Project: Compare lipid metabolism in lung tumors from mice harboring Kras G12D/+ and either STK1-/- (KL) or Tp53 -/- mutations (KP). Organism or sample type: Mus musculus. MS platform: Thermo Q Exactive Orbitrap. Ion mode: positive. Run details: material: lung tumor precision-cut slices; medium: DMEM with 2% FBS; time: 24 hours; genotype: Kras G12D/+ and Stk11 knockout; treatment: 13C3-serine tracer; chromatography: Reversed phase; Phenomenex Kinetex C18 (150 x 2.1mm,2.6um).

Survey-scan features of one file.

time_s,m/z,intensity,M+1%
637,774.563,4.6e6,49
637,753.505,2.6e6,41
637,735.495,1.3e6,36
637,1487.975,6.1e5,93
637,711.495,4.4e6,29
637,729.505,4.0e6,40
637,747.516,3.4e6,45
637,793.498,2.7e6,52
637,764.543,1.3e6,54
637,735.563,1.2e6,44
637,1540.006,5.9e5,86
638,661.527,6.3e5,-
638,1437.961,6.2e5,86
638,762.506,1.3e6,-
638,784.584,8.8e5,48
639,1492.009,5.4e6,87
639,1415.979,1.8e6,90
639,1513.991,1.4e6,73
639,1509.036,8.7e5,98
639,708.553,6.7e5,-
639,1530.009,6.7e5,90
639,1519.023,5.8e5,-
639,592.470,5.6e5,49
639,1463.976,7.2e6,87
639,780.550,2.6e6,45
639,1396.983,1.6e6,103
639,1420.983,1.3e6,77
639,759.457,1.3e6,40
639,625.421,6.2e5,-
640,1460.024,4.8e6,52
640,752.542,8.8e5,53
640,763.509,8.3e5,-
640,810.584,5.7e5,-
641,608.464,2.8e6,33
641,850.249,8.9e5,61
641,685.478,7.7e5,-
641,703.490,7.1e5,47
642,1459.021,4.8e6,-
642,1621.053,1.8e6,122
642,1398.991,7.3e5,-
642,715.921,6.5e5,104
642,766.522,6.0e5,-
642,777.546,5.8e5,-
642,770.613,5.6e5,-
642,821.532,6.1e6,44
642,785.510,4.6e6,49
642,920.769,3.4e6,-
642,1430.835,2.0e6,82
642,906.517,1.5e6,-
642,904.571,9.1e5,-
642,944.769,7.2e5,-
642,783.572,6.9e5,-
643,664.490,7.3e6,38
643,822.563,3.5e6,56
643,1766.057,2.4e6,111
643,1543.028,1.6e6,-
643,732.516,1.0e6,-
643,922.775,8.4e5,-
643,750.506,4.4e6,47
643,1556.025,2.0e6,96
643,587.503,1.5e6,43
643,1783.085,6.9e5,156
643,666.529,5.7e5,-
644,746.532,4.9e6,40
644,779.521,4.0e6,41
644,905.514,2.9e6,-
644,1580.026,2.4e6,102
644,814.559,2.2e6,47
644,857.514,1.4e6,-
644,782.569,1.3e6,-
644,1759.085,1.0e6,-
644,776.543,9.7e5,-
644,1422.998,9.5e5,-
644,569.218,8.1e5,-
644,802.595,7.5e5,-
644,844.541,6.8e5,-
644,806.530,5.7e5,-
644,737.510,4.4e6,-
644,773.532,3.3e6,43
644,1742.057,3.0e6,96
644,790.558,2.7e6,37
644,688.490,2.6e6,46
644,761.511,1.9e6,-
644,798.535,1.0e6,-
644,1735.084,9.8e5,94
644,764.521,8.7e5,-
644,1711.085,6.1e5,91
645,1718.057,3.2e6,105
645,555.292,1.4e6,-
645,583.507,1.1e6,47
645,1670.058,8.3e5,98
645,818.532,5.7e5,-
645,603.292,5.5e5,-
645,755.521,4.8e6,45
645,881.514,2.4e6,55
645,1694.057,2.1e6,125
645,862.540,1.9e6,20
645,634.480,1.7e6,38
645,853.538,1.5e6,62
645,770.531,1.3e6,50
645,843.537,1.1e6,-
645,1760.087,1.0e6,-
645,870.754,1.0e6,-
645,871.547,9.5e5,64
645,1424.003,6.9e5,68
645,705.516,6.5e5,-
645,1597.052,6.3e5,-
645,611.503,5.7e5,-
645,828.538,5.5e5,-
646,921.772,2.2e6,-
646,888.574,1.8e6,44
646,1184.769,1.2e6,74
646,767.594,9.6e5,39
646,858.517,6.7e5,-
646,758.568,5.6e5,59
646,794.532,9.0e5,-
646,804.539,7.9e5,-
646,829.538,7.3e5,-
647,1678.040,8.4e5,108
647,710.504,7.6e5,-
647,636.495,6.4e5,-
647,512.467,4.6e6,-
647,1590.025,4.4e6,87
647,647.421,3.0e6,49
647,1468.010,2.5e6,74
647,1654.041,2.3e6,93
647,726.526,2.2e6,47
647,728.511,1.9e6,-
647,738.511,1.1e6,-
647,1565.009,1.1e6,-
647,665.431,9.1e5,49
647,833.472,7.1e5,-
647,1533.033,6.0e5,83
648,926.574,5.4e6,52
648,1606.041,3.8e6,108
648,1630.040,3.0e6,102
648,817.497,2.8e6,49
648,1582.039,2.0e6,118
648,687.542,9.3e5,-
648,1456.009,8.5e5,-
648,740.520,7.7e5,-
648,892.568,7.4e5,-
648,1647.066,7.1e5,95
648,682.459,5.6e5,-
648,1559.052,4.8e6,-
648,909.547,3.0e6,54
648,709.500,1.7e6,-
648,1451.022,1.0e6,-
648,1499.030,6.5e5,-
649,513.470,1.4e6,-
649,1564.007,1.1e6,-
649,1624.072,7.1e5,88
649,751.528,5.9e5,-
649,792.516,5.6e5,-
649,1566.025,4.7e6,89
649,1608.053,2.9e6,-
649,735.499,1.6e6,-
649,711.494,1.1e6,36
649,753.505,1.0e6,55
649,1457.013,7.2e5,58
649,1485.036,6.0e5,76
650,1560.055,3.8e6,53
650,1449.015,2.3e6,96
650,1473.014,1.8e6,88
650,1538.061,9.9e5,-
650,868.569,9.3e5,-
650,911.554,6.8e5,-
650,1681.058,6.2e5,-
650,705.504,5.7e5,-
650,1511.052,7.3e6,93
650,1535.052,4.2e6,83
650,1516.008,2.7e6,98
650,729.504,2.2e6,42
650,809.542,1.1e6,-
650,1626.086,5.9e5,-
651,801.582,7.6e5,-
651,1555.021,5.9e5,-
651,1632.055,4.2e6,97
651,1609.058,2.3e6,55
651,806.564,1.5e6,47
651,687.495,1.4e6,-
651,1540.006,1.2e6,99
651,1522.037,1.2e6,-
651,778.558,8.3e5,-
651,1531.021,6.0e5,65
652,798.563,4.4e6,52
652,734.496,3.0e6,-
652,793.498,2.4e6,49
652,1656.053,1.8e6,99
652,1514.062,1.2e6,-
652,1527.047,7.9e5,91
652,779.561,6.9e5,-
653,782.544,2.7e6,-
653,806.532,2.0e6,49
653,538.482,1.6e6,43
653,768.517,1.2e6,-
653,785.472,9.5e5,80
653,1649.081,8.7e5,115
653,761.543,8.6e5,54
653,769.498,6.7e6,49
653,785.542,2.1e6,46
653,844.614,1.4e6,47
653,848.578,1.0e6,-
653,907.530,8.8e5,-
653,1243.751,8.0e5,-
653,725.558,7.1e5,-
653,1354.974,6.8e5,79
654,510.487,2.9e6,37
654,744.516,8.7e5,-
654,773.552,7.1e5,-
654,827.662,5.9e5,-
654,533.355,5.6e5,-
654,821.741,3.0e6,36
654,1244.784,2.9e6,55
654,862.624,2.1e6,62
654,810.518,1.4e6,-
654,947.779,1.0e6,48
654,826.594,9.4e5,58
654,910.579,9.3e5,66
654,855.774,8.5e5,70
654,974.792,8.4e5,-
654,831.775,7.9e5,-
654,909.804,7.3e5,-
655,690.506,7.3e6,38
655,1209.745,1.4e6,78
655,908.533,8.0e5,-
655,715.654,7.9e5,53
655,881.583,6.4e5,-
655,610.539,6.1e5,-
655,782.530,2.9e6,54
655,849.754,1.8e6,43
655,758.532,1.8e6,47
655,800.521,1.7e6,56
655,566.418,1.1e6,33
655,854.772,5.7e5,-
656,820.738,4.9e6,-
656,811.521,4.5e6,-
656,808.511,4.4e6,76
656,760.511,4.1e6,60
656,896.760,2.3e6,-
656,1249.737,1.7e6,72
656,863.554,1.5e6,50
656,1024.677,1.2e6,73
656,835.788,7.8e5,-
656,837.794,5.9e5,-
656,787.521,4.6e6,-
656,821.532,4.0e6,58
656,763.521,3.6e6,-
656,735.516,3.0e6,39
656,757.574,2.5e6,49
656,1569.043,1.1e6,-
656,833.781,7.0e5,-
656,666.506,6.7e5,-
656,538.519,5.7e5,-
656,664.602,5.5e5,-
657,634.480,6.3e6,35
657,752.542,4.2e6,49
657,714.505,3.5e6,45
657,824.579,1.5e6,72
657,512.503,1.2e6,39
657,1592.039,7.8e5,86
657,859.788,7.5e5,47
657,853.768,6.3e5,-
657,842.589,6.1e5,-
657,895.757,6.5e6,-
657,848.751,5.4e6,-
657,713.510,3.5e6,-
657,776.522,3.1e6,44
657,731.520,2.7e6,40
657,1522.048,1.1e6,-
657,1659.074,6.8e5,69
657,907.797,6.4e5,-
657,852.764,6.1e5,-
657,1587.080,5.9e5,90
658,1546.053,3.3e6,-
658,1570.055,2.8e6,93
658,819.514,2.2e6,46
658,1594.055,1.1e6,78
658,755.523,6.9e5,-
658,1563.081,6.4e5,63
658,679.705,6.4e5,-
658,749.531,3.4e6,39
658,788.525,1.5e6,34
658,705.553,1.4e6,39
658,1499.030,9.5e5,80
659,1475.030,5.7e6,94
659,828.558,3.1e6,57
659,811.532,3.0e6,-
659,928.590,2.3e6,55
659,652.537,1.2e6,-
659,914.574,1.2e6,-
659,897.547,7.3e5,-
660,1425.015,3.1e6,99
660,637.518,1.7e6,51
660,891.534,1.6e6,67
660,911.563,1.4e6,-
660,1449.015,1.3e6,83
660,1642.077,1.2e6,110
660,783.546,6.0e5,-
660,1666.076,6.0e5,126
660,719.568,5.7e5,-
660,613.518,3.6e6,50
660,1547.056,2.7e6,71
660,1458.037,2.2e6,84
660,1380.004,1.3e6,72
661,1406.020,1.9e6,78
661,1430.020,8.1e5,104
661,837.641,7.3e5,-
661,873.546,1.6e6,62
661,867.535,8.4e5,-
661,1714.097,8.3e5,66
661,737.553,7.2e5,-
661,716.461,6.4e5,-
662,855.652,5.6e6,47
662,862.579,2.9e6,59
662,1592.062,2.4e6,91
662,821.552,2.3e6,-
662,890.573,2.0e6,51
662,561.523,1.7e6,32
662,866.572,6.0e5,-
662,1523.051,1.3e6,85
663,1568.062,3.1e6,-
663,820.547,2.6e6,-
663,1570.069,1.9e6,-
663,686.510,9.7e5,-
663,812.524,9.4e5,-
663,697.477,8.2e5,-
663,838.644,7.1e5,-
664,1496.040,2.1e6,66
664,777.582,7.3e5,-
664,1352.994,7.3e5,96
664,857.781,7.3e5,-
664,1584.053,6.3e5,114
664,745.498,5.4e6,48
664,1515.047,8.3e5,-
664,1519.029,6.3e5,-
665,748.547,7.4e6,49
665,1081.698,4.8e6,70
665,1463.053,3.0e6,99
665,1569.066,2.6e6,-
665,739.526,2.1e6,-
665,1468.006,1.3e6,96
665,1582.039,8.1e5,-
665,687.494,8.0e5,-
665,808.547,6.6e5,76
665,705.506,6.3e5,-
665,1611.078,5.9e5,-
665,772.547,3.7e6,51
665,730.527,3.5e6,15
665,636.459,3.2e6,43
665,1065.703,2.9e6,72
665,717.524,2.7e6,-
665,757.536,1.9e6,-
665,738.564,1.9e6,49
665,696.474,1.7e6,-
665,662.511,9.2e5,-
665,826.558,8.5e5,-
665,850.758,7.1e5,-
665,925.786,6.0e5,-
665,947.779,5.7e5,-
666,1560.057,4.7e6,95
666,1424.068,2.9e6,73
666,793.548,1.7e6,45
666,776.579,1.5e6,-
666,649.401,1.4e6,42
666,1577.084,1.1e6,105
666,792.574,1.1e6,-
666,825.646,6.7e5,-
666,912.595,6.0e5,-
666,783.544,5.9e5,-
666,1379.058,5.8e5,-
666,805.536,3.8e6,-
666,895.568,1.0e6,66
666,732.552,9.9e5,-
666,1675.092,6.1e5,-
666,1583.044,5.7e5,-
667,589.518,5.5e6,35
667,840.574,3.6e6,52
667,802.537,3.0e6,66
667,823.547,2.4e6,56
667,761.532,1.6e6,-
667,802.558,1.5e6,42
667,709.609,1.5e6,-
667,635.538,1.0e6,38
667,750.563,8.9e5,66
667,568.303,8.4e5,-
667,1610.073,7.5e5,-
667,852.764,7.1e5,-
667,639.535,6.1e5,-
667,536.276,6.1e5,-
667,924.268,6.0e5,-
667,520.508,5.9e5,-
667,736.547,5.8e5,-
667,554.287,5.7e5,-
667,1033.733,4.4e6,54
667,790.537,2.6e6,44
667,778.558,2.4e6,50
667,810.527,2.1e6,-
667,769.548,2.1e6,64
667,775.548,1.9e6,53
